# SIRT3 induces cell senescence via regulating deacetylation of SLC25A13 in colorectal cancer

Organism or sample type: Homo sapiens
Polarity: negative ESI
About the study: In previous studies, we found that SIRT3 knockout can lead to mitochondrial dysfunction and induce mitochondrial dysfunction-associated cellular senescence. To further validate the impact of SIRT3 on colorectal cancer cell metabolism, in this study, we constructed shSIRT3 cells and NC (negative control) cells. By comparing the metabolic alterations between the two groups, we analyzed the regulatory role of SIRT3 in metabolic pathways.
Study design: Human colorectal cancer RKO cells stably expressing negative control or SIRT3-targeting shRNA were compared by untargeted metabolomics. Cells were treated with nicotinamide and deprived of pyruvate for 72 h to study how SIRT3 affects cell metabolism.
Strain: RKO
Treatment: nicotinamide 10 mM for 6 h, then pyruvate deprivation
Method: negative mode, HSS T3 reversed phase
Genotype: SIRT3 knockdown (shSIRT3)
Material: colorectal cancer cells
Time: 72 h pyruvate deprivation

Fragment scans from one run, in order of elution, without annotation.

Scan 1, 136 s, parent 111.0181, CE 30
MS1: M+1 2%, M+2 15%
67.0172:1 67.0280:1 68.0123:1 111.0181:100

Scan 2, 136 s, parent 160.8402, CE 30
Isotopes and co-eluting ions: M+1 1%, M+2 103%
59.0120:3 71.0121:2 73.0277:3 74.0230:1 83.0118:1 85.0276:3 87.0069:1 89.0226:1 99.0432:1 101.0224:1 103.9183:1 113.0223:1 125.8711:1 131.0333:3 143.8633:3 157.8615:1 160.8404:100

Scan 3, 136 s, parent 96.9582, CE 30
78.9572:100 96.9582:50

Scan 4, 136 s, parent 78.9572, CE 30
63.9606:1 78.9572:100

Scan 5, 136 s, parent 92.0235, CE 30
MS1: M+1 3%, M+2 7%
65.0127:24 66.0783:1 92.0236:100

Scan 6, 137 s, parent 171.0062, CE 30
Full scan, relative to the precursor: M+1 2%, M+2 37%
78.9572:42 84.0435:4 92.0231:3 96.9676:4 99.9237:5 109.0641:6 126.8792:98 127.0745:20 127.8793:5 128.0334:6 130.0851:3 135.0294:100 136.0325:3 171.0043:12

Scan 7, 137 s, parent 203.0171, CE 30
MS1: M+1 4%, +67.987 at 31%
92.0236:3 123.8761:3 135.0294:100 136.0335:4

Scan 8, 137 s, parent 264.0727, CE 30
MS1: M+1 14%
71.0348:3 78.9571:12 96.9677:4 99.9235:4 128.0334:100 135.0296:26 141.9104:3 143.9078:4 152.9025:13 162.8375:4 173.9400:4 193.0686:3 196.0215:4 196.8931:11 217.9298:56 218.9311:3 218.9822:3 225.9287:3 226.9249:15 228.9223:20

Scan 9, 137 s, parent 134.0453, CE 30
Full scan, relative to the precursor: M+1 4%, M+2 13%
65.0127:3 92.0235:100 134.0451:3

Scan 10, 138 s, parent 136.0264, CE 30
92.0235:36 92.9181:4 93.0205:25 93.0268:100

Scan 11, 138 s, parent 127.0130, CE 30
54.0169:12 79.0735:12 82.0279:90 84.0436:55 123.0665:15 127.0127:100

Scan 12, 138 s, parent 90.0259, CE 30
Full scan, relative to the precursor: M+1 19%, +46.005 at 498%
60.9912:5 61.9946:4 62.9955:1 72.0153:2 88.0101:2 90.0259:100

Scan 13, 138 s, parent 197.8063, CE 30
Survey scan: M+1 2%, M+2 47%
61.9866:2 103.9184:9 122.8923:3 123.9001:2 141.9107:5 153.8984:2 160.8403:31 162.8374:78 169.9050:2 197.8064:100

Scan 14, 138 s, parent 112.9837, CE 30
68.9939:100 69.0328:11 85.0276:11 112.9839:6

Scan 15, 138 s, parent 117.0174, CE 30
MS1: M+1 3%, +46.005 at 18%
59.0121:5 72.0074:7 73.0277:100 74.0229:13 74.0310:6 99.0069:10 99.9239:15 100.9240:2 117.0174:27

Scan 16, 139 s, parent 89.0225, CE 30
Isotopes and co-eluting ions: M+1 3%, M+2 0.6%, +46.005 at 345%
59.0119:1 60.9913:14 71.0120:3 87.0066:1 89.0226:100

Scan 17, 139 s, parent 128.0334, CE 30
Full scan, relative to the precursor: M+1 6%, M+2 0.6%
82.0280:2 85.0276:1 101.0223:1 128.0334:100

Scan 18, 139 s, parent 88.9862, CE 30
59.0119:5 60.9913:100 71.0120:17 87.0070:12 88.9862:51

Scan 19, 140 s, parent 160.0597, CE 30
59.0121:6 68.0720:5 70.0280:16 71.0119:4 72.0437:7 73.0277:9 74.0229:100 83.0119:2 85.0276:8 87.0071:2 89.0228:2 98.0229:24 98.0592:5 116.0334:37 127.8685:4 130.0490:2 131.0331:6 141.8663:12 160.0593:13

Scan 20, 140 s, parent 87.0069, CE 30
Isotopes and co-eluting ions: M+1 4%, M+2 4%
59.0120:3 68.9163:2 87.0069:100

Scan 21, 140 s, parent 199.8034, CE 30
61.9865:4 78.9571:2 88.9861:5 103.9183:8 110.9680:11 124.8890:3 125.8974:2 139.1107:2 143.9079:4 162.8373:58 164.8344:54 199.8034:100

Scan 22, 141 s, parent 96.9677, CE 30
78.9572:100 96.9678:18

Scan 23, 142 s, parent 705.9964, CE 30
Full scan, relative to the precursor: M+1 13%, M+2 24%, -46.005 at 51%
78.9575:5 230.8531:8 248.8649:12 262.9142:9 272.8640:9 302.8745:5 324.8709:2 344.8857:7 395.8949:3 413.9070:34 456.9123:100 457.9145:10 474.9231:43 475.9319:2 488.9030:4 659.9907:43 660.9938:7

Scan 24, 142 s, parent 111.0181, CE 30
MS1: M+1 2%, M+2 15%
67.0171:1 67.0283:1 68.0123:1 68.0238:1 69.0325:1 83.0482:1 111.0181:100

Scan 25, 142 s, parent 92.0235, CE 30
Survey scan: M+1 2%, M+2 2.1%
65.0127:26 66.0159:1 92.0235:100

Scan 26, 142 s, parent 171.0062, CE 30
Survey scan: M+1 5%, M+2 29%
78.9572:28 92.0234:3 99.9237:3 109.0638:4 126.8792:61 127.0745:15 127.8793:3 128.0332:3 130.0855:3 135.0294:100 136.0326:4 171.0044:6

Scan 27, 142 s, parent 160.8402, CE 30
59.0121:3 71.0120:2 73.0277:4 74.0229:1 75.0263:1 83.0118:1 85.0276:4 87.0068:1 89.0224:1 99.0431:1 103.9181:1 113.0224:1 117.0366:1 118.0279:1 125.8713:1 131.0334:3 143.8635:2 157.8616:1 160.8403:100

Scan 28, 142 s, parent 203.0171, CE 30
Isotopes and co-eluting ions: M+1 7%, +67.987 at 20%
92.0236:3 135.0294:100 136.0336:5

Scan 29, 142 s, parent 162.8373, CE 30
61.9866:2 93.0325:1 103.9183:1 119.0483:2 120.0436:1 136.0380:1 162.8373:100

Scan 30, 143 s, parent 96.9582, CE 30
78.9572:100 96.9582:47

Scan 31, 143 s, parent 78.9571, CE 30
63.9606:1 78.9572:100

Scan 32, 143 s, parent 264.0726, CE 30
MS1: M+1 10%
78.9570:9 96.9673:3 99.9237:2 128.0334:100 129.0367:2 135.0293:25 143.9080:2 152.9025:5 196.8934:2 217.9300:42 218.9310:8 218.9823:5 226.9251:14 227.9278:2 228.9225:17

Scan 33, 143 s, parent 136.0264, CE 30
66.0159:2 92.0235:40 92.9180:3 93.0205:23 93.0268:100

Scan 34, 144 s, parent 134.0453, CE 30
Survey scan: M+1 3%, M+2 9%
65.0126:2 92.0235:100 134.0454:3

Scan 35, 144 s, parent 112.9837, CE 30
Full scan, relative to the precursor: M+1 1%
68.9939:100 69.0328:15 85.0276:14 112.9837:5

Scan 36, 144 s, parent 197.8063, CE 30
61.9866:5 103.9184:15 122.8923:4 123.9000:3 141.9107:9 153.8978:4 160.8403:31 162.8373:83 169.9056:3 197.8064:100

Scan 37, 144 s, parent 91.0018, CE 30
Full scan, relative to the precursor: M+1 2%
62.9954:4 65.0127:100

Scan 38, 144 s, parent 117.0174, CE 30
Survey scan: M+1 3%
59.0121:4 71.0483:2 72.0073:6 73.0277:100 74.0229:11 74.0309:4 99.0069:8 99.9239:13 117.0175:22

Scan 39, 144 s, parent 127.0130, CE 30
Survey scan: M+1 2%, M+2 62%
57.0430:13 82.0279:100 84.0437:30 109.8926:15 114.8501:13 127.0129:65

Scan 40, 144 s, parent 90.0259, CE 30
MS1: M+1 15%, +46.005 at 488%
60.9912:8 61.9945:2 62.9956:2 72.0154:3 90.0259:100

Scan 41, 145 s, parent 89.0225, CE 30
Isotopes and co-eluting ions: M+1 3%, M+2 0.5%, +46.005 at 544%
60.9913:14 71.0121:4 87.0068:3 89.0225:100

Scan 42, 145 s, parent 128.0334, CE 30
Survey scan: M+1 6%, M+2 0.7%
82.0279:3 85.0275:1 128.0334:100

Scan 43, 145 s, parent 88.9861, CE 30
59.0121:7 60.9913:100 71.0120:21 87.0068:15 88.9862:60

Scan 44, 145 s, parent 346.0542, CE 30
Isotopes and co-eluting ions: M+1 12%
78.9572:100 96.9677:37 128.0332:2 134.0453:8 135.0293:5 138.9781:2 150.9783:5 210.9996:10 217.9297:5 346.0542:43

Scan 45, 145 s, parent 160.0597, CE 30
59.0121:9 70.0280:18 71.0121:3 72.0436:7 73.0277:8 74.0229:100 85.0275:6 87.0069:2 89.0227:2 98.0229:23 98.0593:5 103.9184:3 113.0229:2 116.0334:34 127.8685:4 130.0489:2 131.0329:6 141.8664:13 160.0596:14

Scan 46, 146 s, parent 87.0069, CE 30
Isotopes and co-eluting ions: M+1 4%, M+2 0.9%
59.0120:4 68.8247:9 87.0069:100

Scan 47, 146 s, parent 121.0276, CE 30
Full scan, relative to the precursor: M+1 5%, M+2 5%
61.9866:4 66.0330:1 93.0327:1 94.0279:21 108.0195:1 121.0276:100

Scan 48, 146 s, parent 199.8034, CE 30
61.9865:4 78.9570:1 88.9862:8 103.9183:12 110.9681:15 124.8891:4 125.8712:2 125.8971:1 139.1108:3 143.9077:5 155.8949:3 156.1010:2 162.8373:64 164.8343:62 171.9023:1 199.8033:100

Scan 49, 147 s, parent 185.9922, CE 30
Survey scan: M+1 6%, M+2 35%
61.9865:2 78.9573:8 99.9239:3 125.0953:29 128.0334:100 129.0369:5 139.8708:5 157.8815:3 185.9924:7

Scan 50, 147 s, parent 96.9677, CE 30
78.9572:100 96.9678:18

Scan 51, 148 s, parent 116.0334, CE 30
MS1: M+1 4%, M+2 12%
59.0120:4 71.0483:3 72.0436:5 73.0277:100 74.0229:8 88.0385:3 98.0227:4 99.0068:10 99.9239:17 116.0335:12
